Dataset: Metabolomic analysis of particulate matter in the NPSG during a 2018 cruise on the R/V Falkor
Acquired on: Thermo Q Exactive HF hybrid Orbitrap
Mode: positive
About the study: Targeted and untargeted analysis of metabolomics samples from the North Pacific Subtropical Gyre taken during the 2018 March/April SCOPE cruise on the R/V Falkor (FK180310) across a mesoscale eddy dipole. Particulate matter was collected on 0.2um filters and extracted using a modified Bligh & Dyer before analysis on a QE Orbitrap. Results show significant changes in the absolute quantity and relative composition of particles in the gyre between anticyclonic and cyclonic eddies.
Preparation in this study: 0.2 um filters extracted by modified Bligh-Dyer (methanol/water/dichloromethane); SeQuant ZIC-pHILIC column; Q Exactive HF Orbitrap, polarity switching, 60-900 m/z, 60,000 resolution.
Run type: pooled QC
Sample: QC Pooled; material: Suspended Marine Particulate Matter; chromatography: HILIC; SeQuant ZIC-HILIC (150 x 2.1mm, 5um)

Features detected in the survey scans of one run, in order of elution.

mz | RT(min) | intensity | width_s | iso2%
75.094 | 8.99 | 5.2e4 | 6 | -
249.185 | 8.99 | 3.7e4 | 12 | -
823.067 | 8.99 | 3.6e4 | 28 | -
502.051 | 9.04 | 5.4e4 | 33 | -
223.064 | 9.04 | 4.5e4 | 17 | -
196.067 | 9.04 | 4.0e4 | 31 | -
237.149 | 9.04 | 3.5e4 | 6 | -
557.053 | 9.05 | 1.7e5 | 35 | -
115.123 | 9.05 | 1.7e5 | 8 | -
473.554 | 9.05 | 1.1e5 | 30 | -
715.565 | 9.05 | 9.5e4 | 41 | -
711.570 | 9.05 | 9.1e4 | 32 | -
599.022 | 9.05 | 8.6e4 | 27 | -
329.134 | 9.05 | 7.6e4 | 16 | -
548.066 | 9.05 | 5.8e4 | 35 | -
139.123 | 9.05 | 4.2e4 | 13 | -
358.510 | 9.05 | 3.9e4 | 17 | -
344.041 | 9.07 | 2.6e5 | 58 | -
192.123 | 9.07 | 2.4e5 | 13 | -
314.544 | 9.07 | 6.6e4 | 33 | -
550.563 | 9.07 | 5.8e4 | 32 | -
578.561 | 9.07 | 5.7e4 | 20 | -
722.052 | 9.07 | 5.2e4 | 39 | -
725.049 | 9.07 | 4.0e4 | 7 | -
185.117 | 9.07 | 3.7e4 | 9 | -
96.081 | 9.07 | 3.2e4 | 9 | -
88.064 | 9.08 | 1.1e5 | 71 | -
95.546 | 9.08 | 6.9e4 | 71 | -
367.547 | 9.10 | 8.6e4 | 33 | -
136.022 | 9.10 | 3.8e4 | 32 | -
195.069 | 9.12 | 1.8e5 | 12 | -
713.567 | 9.12 | 1.5e5 | 35 | -
183.161 | 9.12 | 5.5e4 | 19 | -
140.082 | 9.12 | 4.3e4 | 11 | -
192.102 | 9.12 | 3.4e4 | 8 | -
175.108 | 9.13 | 1.1e5 | 11 | -
148.061 | 9.13 | 7.2e4 | 8 | -
758.031 | 9.13 | 5.0e4 | 26 | -
662.061 | 9.15 | 2.6e5 | 43 | -
289.041 | 9.15 | 2.2e5 | 45 | -
603.066 | 9.15 | 2.2e5 | 32 | -
122.072 | 9.15 | 2.1e5 | 8 | -
604.064 | 9.15 | 1.6e5 | 30 | -
71.038 | 9.15 | 1.5e5 | 47 | -
232.044 | 9.15 | 1.3e5 | 63 | -
870.080 | 9.15 | 1.3e5 | 20 | -
313.546 | 9.15 | 1.2e5 | 36 | -
449.048 | 9.15 | 1.0e5 | 36 | -
191.074 | 9.15 | 9.9e4 | 13 | -
394.048 | 9.15 | 8.6e4 | 34 | -
498.058 | 9.15 | 7.0e4 | 35 | -
359.509 | 9.15 | 6.7e4 | 49 | -
221.957 | 9.15 | 5.2e4 | 50 | -
169.134 | 9.15 | 4.4e4 | 10 | -
286.045 | 9.15 | 4.2e4 | 27 | -
267.159 | 9.15 | 3.2e4 | 8 | -
116.107 | 9.16 | 2.5e5 | 6 | -
723.052 | 9.16 | 1.8e5 | 52 | -
337.051 | 9.16 | 1.8e5 | 47 | -
505.048 | 9.16 | 1.5e5 | 38 | -
366.549 | 9.16 | 1.5e5 | 30 | -
310.550 | 9.16 | 1.4e5 | 39 | -
552.560 | 9.16 | 1.3e5 | 32 | -
554.557 | 9.16 | 1.2e5 | 31 | -
878.068 | 9.16 | 9.9e4 | 23 | -
471.557 | 9.16 | 9.5e4 | 32 | -
558.051 | 9.16 | 9.2e4 | 27 | -
60.082 | 9.16 | 9.0e4 | 6 | -
105.104 | 9.16 | 8.9e4 | 5 | -
666.054 | 9.16 | 6.3e4 | 38 | -
422.547 | 9.16 | 5.9e4 | 33 | -
390.055 | 9.16 | 5.3e4 | 28 | -
247.058 | 9.16 | 4.7e4 | 9 | -
875.569 | 9.16 | 4.4e4 | 28 | -
254.198 | 9.16 | 4.2e4 | 5 | -
64.017 | 9.16 | 3.5e4 | 16 | -
656.070 | 9.18 | 1.8e5 | 39 | -
549.065 | 9.18 | 1.6e5 | 29 | -
708.074 | 9.18 | 1.1e5 | 41 | -
710.571 | 9.18 | 6.9e4 | 30 | -
873.573 | 9.18 | 5.9e4 | 25 | -
194.070 | 9.18 | 4.0e4 | 26 | -
417.555 | 9.20 | 2.3e5 | 33 | -
90.092 | 9.20 | 1.4e5 | 7 | -
452.045 | 9.20 | 1.3e5 | 43 | -
100.113 | 9.20 | 9.1e4 | 8 | -
819.072 | 9.20 | 6.9e4 | 28 | -
654.072 | 9.20 | 6.1e4 | 38 | -
346.039 | 9.20 | 4.4e4 | 39 | -
227.284 | 9.20 | 4.0e4 | 44 | -
291.038 | 9.20 | 3.8e4 | 32 | -
184.145 | 9.21 | 1.5e5 | 7 | -
714.565 | 9.21 | 1.3e5 | 29 | -
664.058 | 9.21 | 1.3e5 | 43 | -
140.107 | 9.21 | 1.0e5 | 8 | -
551.561 | 9.21 | 9.8e4 | 31 | -
363.553 | 9.21 | 8.9e4 | 29 | -
234.041 | 9.21 | 7.8e4 | 64 | -
716.562 | 9.21 | 6.7e4 | 25 | -
821.069 | 9.21 | 5.8e4 | 28 | -
419.552 | 9.23 | 2.8e5 | 32 | -
609.057 | 9.23 | 2.4e5 | 37 | 36
420.550 | 9.23 | 2.3e5 | 33 | -
201.123 | 9.23 | 2.0e5 | 6 | -
871.078 | 9.23 | 1.9e5 | 31 | -
311.548 | 9.23 | 1.9e5 | 40 | -
86.097 | 9.23 | 1.4e5 | 5 | -
553.558 | 9.23 | 1.4e5 | 36 | -
712.569 | 9.23 | 1.4e5 | 28 | -
472.556 | 9.23 | 1.2e5 | 31 | -
172.145 | 9.23 | 1.1e5 | 5 | -
416.556 | 9.23 | 1.1e5 | 28 | -
600.020 | 9.23 | 8.7e4 | 35 | -
470.558 | 9.23 | 7.8e4 | 18 | -
474.552 | 9.23 | 7.3e4 | 7 | -
869.080 | 9.23 | 6.3e4 | 16 | -
874.571 | 9.23 | 6.2e4 | 10 | -
236.987 | 9.23 | 5.9e4 | 46 | -
580.558 | 9.23 | 5.2e4 | 16 | -
475.551 | 9.23 | 5.2e4 | 8 | -
606.561 | 9.23 | 5.1e4 | 12 | -
598.023 | 9.23 | 5.0e4 | 13 | -
879.065 | 9.23 | 4.6e4 | 24 | -
507.045 | 9.23 | 4.0e4 | 18 | -
115.059 | 9.23 | 3.9e4 | 15 | -
117.103 | 9.23 | 3.9e4 | 5 | -
817.076 | 9.23 | 3.8e4 | 15 | -
126.103 | 9.24 | 1.9e5 | 3 | -
312.547 | 9.24 | 1.8e5 | 41 | -
341.045 | 9.24 | 1.6e5 | 50 | -
364.552 | 9.24 | 1.6e5 | 33 | -
134.118 | 9.24 | 1.5e5 | 7 | -
397.045 | 9.24 | 1.4e5 | 50 | -
144.113 | 9.24 | 1.3e5 | 5 | -
392.051 | 9.24 | 1.2e5 | 40 | -
99.092 | 9.24 | 1.2e5 | 5 | -
110.060 | 9.24 | 1.2e5 | 5 | -
157.170 | 9.24 | 1.1e5 | 5 | -
138.103 | 9.24 | 8.5e4 | 5 | -
500.054 | 9.24 | 7.8e4 | 30 | -
601.018 | 9.24 | 6.8e4 | 37 | -
555.555 | 9.24 | 6.4e4 | 43 | -
83.038 | 9.24 | 6.2e4 | 20 | -
73.035 | 9.24 | 6.0e4 | 35 | -
525.559 | 9.24 | 5.6e4 | 16 | -
872.574 | 9.24 | 4.6e4 | 20 | -
234.990 | 9.24 | 4.1e4 | 34 | -
206.987 | 9.24 | 3.3e4 | 13 | -
109.076 | 9.26 | 1.7e5 | 6 | -
151.087 | 9.26 | 1.6e5 | 5 | -
114.103 | 9.26 | 1.2e5 | 5 | -
85.077 | 9.26 | 1.1e5 | 6 | -
170.140 | 9.26 | 1.0e5 | 4 | -
88.087 | 9.26 | 8.6e4 | 5 | -
200.002 | 9.26 | 6.0e4 | 59 | -
153.113 | 9.26 | 5.1e4 | 4 | -
170.129 | 9.26 | 5.0e4 | 4 | -
238.984 | 9.26 | 4.4e4 | 35 | -
104.050 | 9.26 | 3.6e4 | 11 | -
128.118 | 9.27 | 2.1e5 | 6 | -
60.058 | 9.27 | 1.9e5 | 3 | -
112.087 | 9.27 | 1.2e5 | 4 | -
180.105 | 9.27 | 8.5e4 | 3 | -
121.076 | 9.27 | 8.5e4 | 3 | -
139.098 | 9.27 | 7.6e4 | 6 | -
309.552 | 9.27 | 4.6e4 | 24 | -
153.984 | 9.29 | 2.7e5 | 73 | -
103.051 | 9.29 | 2.3e5 | 32 | -
86.072 | 9.29 | 2.0e5 | 4 | -
122.547 | 9.29 | 7.2e4 | 56 | -
127.098 | 9.29 | 5.4e4 | 8 | -
153.090 | 9.30 | 2.7e5 | 4 | -
73.532 | 9.30 | 2.0e5 | 55 | -
111.039 | 9.30 | 1.3e5 | 22 | -
99.532 | 9.30 | 3.3e4 | 8 | -
443.058 | 9.32 | 1.1e5 | 32 | -
184.968 | 9.32 | 1.1e5 | 44 | -
602.017 | 9.32 | 6.6e4 | 14 | -
186.965 | 9.32 | 5.6e4 | 44 | -
176.992 | 9.32 | 5.5e4 | 27 | -
115.557 | 9.32 | 4.8e4 | 31 | -
524.559 | 9.32 | 4.0e4 | 7 | -
739.568 | 9.32 | 3.7e4 | 6 | -
182.987 | 9.32 | 3.4e4 | 13 | -
876.568 | 9.32 | 3.4e4 | 12 | -
447.052 | 9.33 | 2.8e5 | 39 | -
183.984 | 9.33 | 2.3e5 | 62 | -
608.059 | 9.33 | 2.2e5 | 32 | -
876.070 | 9.33 | 2.0e5 | 25 | -
365.550 | 9.33 | 1.6e5 | 32 | -
91.543 | 9.33 | 9.8e4 | 15 | -
762.025 | 9.33 | 8.2e4 | 32 | -
760.028 | 9.33 | 8.1e4 | 21 | -
358.510 | 9.33 | 5.8e4 | 21 | -
526.557 | 9.33 | 4.9e4 | 8 | -
158.975 | 9.33 | 4.5e4 | 33 | -
871.576 | 9.33 | 3.6e4 | 8 | -
174.988 | 9.35 | 2.0e5 | 66 | -
421.549 | 9.35 | 1.2e5 | 28 | -
182.970 | 9.35 | 8.7e4 | 46 | -
